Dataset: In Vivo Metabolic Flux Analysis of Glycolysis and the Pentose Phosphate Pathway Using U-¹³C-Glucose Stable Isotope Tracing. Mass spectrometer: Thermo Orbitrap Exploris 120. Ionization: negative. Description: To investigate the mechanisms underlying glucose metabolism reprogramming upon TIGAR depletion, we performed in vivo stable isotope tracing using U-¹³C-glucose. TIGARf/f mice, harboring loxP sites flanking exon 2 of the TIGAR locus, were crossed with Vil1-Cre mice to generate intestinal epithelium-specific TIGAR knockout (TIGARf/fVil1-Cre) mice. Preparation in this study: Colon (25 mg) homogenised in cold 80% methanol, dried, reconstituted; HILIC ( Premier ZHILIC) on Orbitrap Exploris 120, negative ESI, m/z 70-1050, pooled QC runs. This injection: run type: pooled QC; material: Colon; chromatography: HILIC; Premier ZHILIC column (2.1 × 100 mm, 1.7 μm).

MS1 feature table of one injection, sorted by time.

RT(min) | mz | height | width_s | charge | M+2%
3.10 | 87.0087 | 4.7e4 | 7 | - | -
3.11 | 73.0295 | 1.1e5 | 2 | - | -
3.11 | 99.9258 | 6.6e4 | 8 | - | -
3.12 | 126.0309 | 6.2e4 | 5 | - | -
3.13 | 112.9856 | 1.3e5 | 1 | - | -
3.13 | 111.0200 | 1.2e5 | 3 | - | -
3.13 | 145.0268 | 1.0e5 | 4 | - | -
3.13 | 80.9168 | 6.9e4 | 4 | - | -
3.13 | 78.9189 | 6.4e4 | 4 | - | -
3.14 | 101.0244 | 5.8e4 | 5 | 1 | -
3.15 | 85.0295 | 1.2e5 | 7 | - | -
3.15 | 156.9908 | 7.0e4 | 33 | - | -
3.15 | 126.9051 | 4.5e4 | 15 | - | -
3.16 | 104.0128 | 7.5e4 | 1 | - | -
3.16 | 147.0662 | 1.9e4 | 4 | - | -
3.16 | 112.9856 | 1.4e5 | 5 | - | -
3.16 | 129.0557 | 4.9e4 | 6 | - | -
3.17 | 119.9470 | 1.1e5 | 14 | - | -
3.17 | 121.9440 | 4.3e4 | 2 | - | -
3.17 | 92.0128 | 4.1e4 | 2 | - | -
3.17 | 89.0281 | 2.0e4 | 11 | - | -
3.18 | 116.9724 | 3.3e4 | 7 | - | -
3.19 | 142.9986 | 2.1e5 | 8 | - | -
3.19 | 114.9345 | 5.3e4 | 2 | - | -
3.20 | 112.0516 | 2.6e5 | 12 | - | -
3.20 | 89.0271 | 3.9e4 | 5 | - | -
3.20 | 108.9019 | 8.2e4 | 1 | - | -
3.20 | 92.0128 | 8.2e4 | 2 | - | -
3.20 | 79.0175 | 6.7e4 | 3 | - | -
3.20 | 123.9021 | 2.3e4 | 5 | - | -
3.21 | 129.0194 | 2.3e5 | 2 | - | -
3.21 | 143.8684 | 9.3e4 | 2 | - | -
3.21 | 74.0247 | 8.1e4 | 5 | - | -
3.21 | 145.8654 | 5.1e4 | 3 | - | -
3.21 | 157.8625 | 4.6e4 | 4 | - | -
3.21 | 132.0666 | 4.1e4 | 2 | - | -
3.21 | 151.8739 | 3.4e4 | 4 | - | -
3.21 | 147.8612 | 2.4e4 | 3 | - | -
3.22 | 130.0874 | 2.5e5 | 4 | - | -
3.22 | 144.8664 | 2.0e5 | 3 | - | -
3.22 | 112.0152 | 1.3e5 | 5 | - | -
3.22 | 146.8634 | 1.2e5 | 3 | - | -
3.22 | 99.0088 | 1.2e5 | 6 | - | -
3.22 | 126.0196 | 9.7e4 | 3 | 1 | -
3.22 | 108.0315 | 9.5e4 | 2 | - | -
3.22 | 85.9996 | 7.3e4 | 5 | - | -
3.22 | 154.8688 | 6.6e4 | 3 | - | -
3.22 | 103.0176 | 4.6e4 | 8 | - | -
3.22 | 156.8658 | 3.6e4 | 4 | - | -
3.22 | 100.9461 | 2.9e4 | 23 | - | -
3.22 | 152.8835 | 2.6e4 | 3 | - | -
3.22 | 150.8867 | 2.1e4 | 3 | - | -
3.22 | 120.0367 | 2.0e4 | 3 | - | -
3.22 | 78.9590 | 2.6e5 | 1 | - | -
3.22 | 110.8990 | 2.0e5 | 2 | - | -
3.22 | 111.0088 | 1.1e5 | 3 | - | -
3.22 | 80.9651 | 1.1e5 | 1 | - | -
3.22 | 82.0298 | 8.1e4 | 4 | - | -
3.22 | 144.0667 | 7.8e4 | 4 | - | -
3.23 | 114.0564 | 2.0e5 | 2 | - | -
3.23 | 154.9338 | 7.1e4 | 12 | - | -
3.23 | 118.8998 | 5.2e4 | 12 | - | -
3.23 | 94.0240 | 5.2e4 | 13 | - | -
3.24 | 118.0159 | 2.2e5 | 3 | - | -
3.24 | 99.9257 | 1.6e5 | 4 | - | -
3.24 | 115.0037 | 1.6e5 | 3 | - | -
3.24 | 85.0295 | 1.5e5 | 2 | - | -
3.24 | 133.8870 | 8.7e4 | 3 | - | -
3.24 | 134.8840 | 1.9e5 | 10 | - | -
3.24 | 94.0176 | 1.9e4 | 4 | - | -
3.25 | 148.8637 | 1.5e5 | 6 | - | -
3.25 | 87.0087 | 1.2e5 | 6 | - | -
3.25 | 119.0349 | 8.7e4 | 7 | - | -
3.25 | 108.0315 | 8.7e4 | 2 | - | -
3.25 | 146.9876 | 2.7e4 | 13 | - | -
3.25 | 138.0295 | 2.0e4 | 11 | - | -
3.26 | 122.0347 | 6.4e4 | 5 | - | -
3.26 | 124.0073 | 5.0e4 | 7 | - | -
3.26 | 110.9260 | 3.8e4 | 7 | - | -
3.26 | 110.9757 | 1.1e5 | 2 | - | -
3.27 | 82.9609 | 1.2e5 | 3 | - | -
3.27 | 74.9619 | 4.8e4 | 7 | - | -
3.28 | 109.0156 | 1.6e5 | 5 | - | -
3.28 | 102.0196 | 9.9e4 | 2 | - | -
3.28 | 138.9236 | 3.0e4 | 6 | - | -
3.28 | 81.9645 | 2.2e4 | 5 | - | -
3.28 | 79.9574 | 2.0e4 | 9 | - | -
3.29 | 84.9511 | 7.8e4 | 2 | - | -
3.29 | 146.0457 | 1.5e5 | 1 | - | -
3.29 | 112.0152 | 1.1e5 | 2 | - | -
3.29 | 75.0088 | 1.0e5 | 6 | - | -
3.29 | 98.0248 | 5.5e4 | 2 | - | -
3.29 | 136.8630 | 5.0e4 | 6 | - | -
3.29 | 82.0172 | 2.4e4 | 13 | - | -
3.29 | 82.9694 | 2.0e4 | 5 | - | -
3.30 | 132.8679 | 1.6e5 | 4 | - | -
3.30 | 102.0197 | 1.3e5 | 3 | - | -
3.30 | 82.9610 | 1.1e5 | 5 | - | -
3.30 | 134.8653 | 1.1e5 | 7 | - | -
3.30 | 100.0404 | 7.7e4 | 7 | - | -
3.30 | 100.9259 | 4.7e4 | 7 | - | -
3.30 | 145.0505 | 3.4e4 | 11 | - | -
3.30 | 95.0363 | 2.8e4 | 12 | - | -
3.31 | 112.9993 | 9.1e4 | 7 | - | -
3.31 | 131.0350 | 3.1e4 | 5 | - | -
3.31 | 159.0425 | 2.7e4 | 13 | - | -
3.31 | 97.9313 | 2.4e4 | 6 | - | -
3.31 | 73.0295 | 1.7e5 | 4 | - | -
3.32 | 75.0087 | 1.4e5 | 4 | - | -
3.32 | 123.0186 | 9.7e4 | 13 | - | -
3.32 | 70.9461 | 3.7e4 | 8 | - | -
3.32 | 72.9431 | 2.6e4 | 9 | - | -
3.33 | 98.0247 | 1.7e5 | 4 | - | -
3.33 | 112.0152 | 1.5e5 | 2 | 1 | -
3.33 | 132.8679 | 1.5e5 | 3 | - | -
3.33 | 84.9512 | 1.4e5 | 3 | - | -
3.33 | 104.0353 | 1.2e5 | 4 | - | -
3.33 | 141.0669 | 7.0e4 | 3 | - | -
3.33 | 72.0455 | 6.8e4 | 4 | - | -
3.33 | 114.9206 | 4.8e4 | 11 | - | -
3.33 | 107.0125 | 4.8e4 | 10 | - | -
3.33 | 134.0347 | 4.5e4 | 14 | - | -
3.33 | 131.0239 | 4.3e4 | 12 | - | -
3.33 | 119.0363 | 3.5e4 | 6 | - | -
3.33 | 105.0193 | 3.2e4 | 7 | - | -
3.33 | 156.0189 | 3.1e4 | 12 | - | -
3.33 | 145.0268 | 2.5e5 | 13 | - | -
3.33 | 108.0315 | 9.8e4 | 8 | - | -
3.33 | 84.0454 | 9.7e4 | 4 | - | -
3.33 | 135.0313 | 8.8e4 | 12 | - | -
3.33 | 156.9446 | 3.8e4 | 9 | - | -
3.33 | 134.0236 | 3.7e4 | 13 | - | -
3.33 | 154.9475 | 3.1e4 | 7 | - | -
3.33 | 142.0158 | 2.8e4 | 13 | - | -
3.34 | 118.0159 | 2.5e5 | 6 | - | -
3.34 | 114.0560 | 2.5e5 | 2 | - | -
3.34 | 84.9907 | 2.4e5 | 13 | - | -
3.34 | 130.0874 | 2.0e5 | 5 | - | -
3.34 | 119.0237 | 1.9e5 | 13 | - | -
3.34 | 148.8637 | 1.8e5 | 2 | - | -
3.34 | 92.0128 | 1.2e5 | 7 | - | -
3.34 | 134.0109 | 1.1e5 | 13 | - | -
3.34 | 102.0560 | 9.5e4 | 2 | - | -
3.34 | 103.0400 | 9.0e4 | 3 | - | -
3.34 | 106.0285 | 7.8e4 | 13 | - | -
3.34 | 107.0237 | 7.7e4 | 14 | - | -
3.34 | 90.0097 | 7.6e4 | 14 | - | -
3.34 | 114.9493 | 7.0e4 | 9 | - | -
3.34 | 150.8605 | 2.6e4 | 10 | - | -
3.34 | 123.0313 | 2.2e4 | 12 | - | -
3.34 | 158.0345 | 2.1e4 | 13 | - | -
3.35 | 82.0285 | 9.1e4 | 12 | - | -
3.35 | 151.0260 | 5.2e4 | 8 | - | -
3.35 | 122.0233 | 4.2e4 | 13 | - | -
3.35 | 99.9942 | 1.9e4 | 12 | - | -
3.35 | 116.0717 | 2.2e5 | 3 | - | -
3.35 | 112.0516 | 2.1e5 | 5 | - | -
3.35 | 73.0295 | 1.8e5 | 4 | 1 | 9
3.35 | 112.9225 | 1.4e5 | 8 | - | -
3.35 | 147.0185 | 9.2e4 | 13 | - | -
3.35 | 130.0509 | 8.6e4 | 4 | - | -
3.35 | 142.0510 | 6.6e4 | 11 | - | -
3.35 | 157.0393 | 4.7e4 | 13 | - | -
3.35 | 131.0350 | 3.9e4 | 5 | - | -
3.35 | 152.0022 | 3.7e4 | 8 | - | -
3.36 | 147.0298 | 2.2e5 | 10 | - | -
3.36 | 110.8990 | 2.1e5 | 4 | - | -
3.36 | 87.0087 | 1.9e5 | 6 | - | -
3.36 | 101.0244 | 1.2e5 | 11 | - | -
3.36 | 150.0422 | 9.5e4 | 4 | - | -
3.36 | 152.9367 | 8.5e4 | 12 | - | -
3.36 | 124.0073 | 7.1e4 | 4 | - | -
3.36 | 149.0343 | 5.2e4 | 15 | - | -
3.36 | 112.8959 | 4.3e4 | 6 | - | -
3.36 | 156.8716 | 2.9e4 | 3 | - | -
3.36 | 150.0184 | 2.4e4 | 12 | - | -
3.36 | 130.8829 | 2.1e4 | 8 | - | -
3.36 | 95.9760 | 2.1e4 | 5 | - | -
3.37 | 84.9511 | 2.7e5 | 1 | - | -
3.37 | 115.0037 | 2.7e5 | 8 | - | -
3.37 | 85.0295 | 2.3e5 | 5 | 1 | -
3.37 | 138.8900 | 1.9e5 | 12 | - | -
3.37 | 99.0087 | 1.7e5 | 5 | 1 | -
3.37 | 88.0404 | 1.6e5 | 10 | - | -
3.37 | 111.0088 | 1.5e5 | 4 | - | -
3.37 | 83.0138 | 1.3e5 | 5 | - | -
3.37 | 79.0176 | 1.1e5 | 10 | - | -
3.37 | 112.9993 | 1.0e5 | 3 | - | -
3.37 | 120.0206 | 9.4e4 | 14 | - | -
3.37 | 132.0666 | 4.8e4 | 3 | - | -
3.37 | 118.0510 | 4.6e4 | 9 | - | -
3.37 | 132.0302 | 4.5e4 | 2 | - | -
3.37 | 118.9268 | 3.9e4 | 5 | - | -
3.37 | 111.0312 | 3.7e4 | 13 | - | -
3.37 | 152.8836 | 2.8e4 | 2 | - | -
3.37 | 100.9336 | 2.7e4 | 2 | - | -
3.37 | 145.1233 | 2.7e4 | 14 | - | -
3.37 | 140.9126 | 2.5e4 | 2 | - | -
3.37 | 125.0106 | 2.1e4 | 7 | - | -
3.37 | 118.9183 | 2.0e4 | 6 | - | -
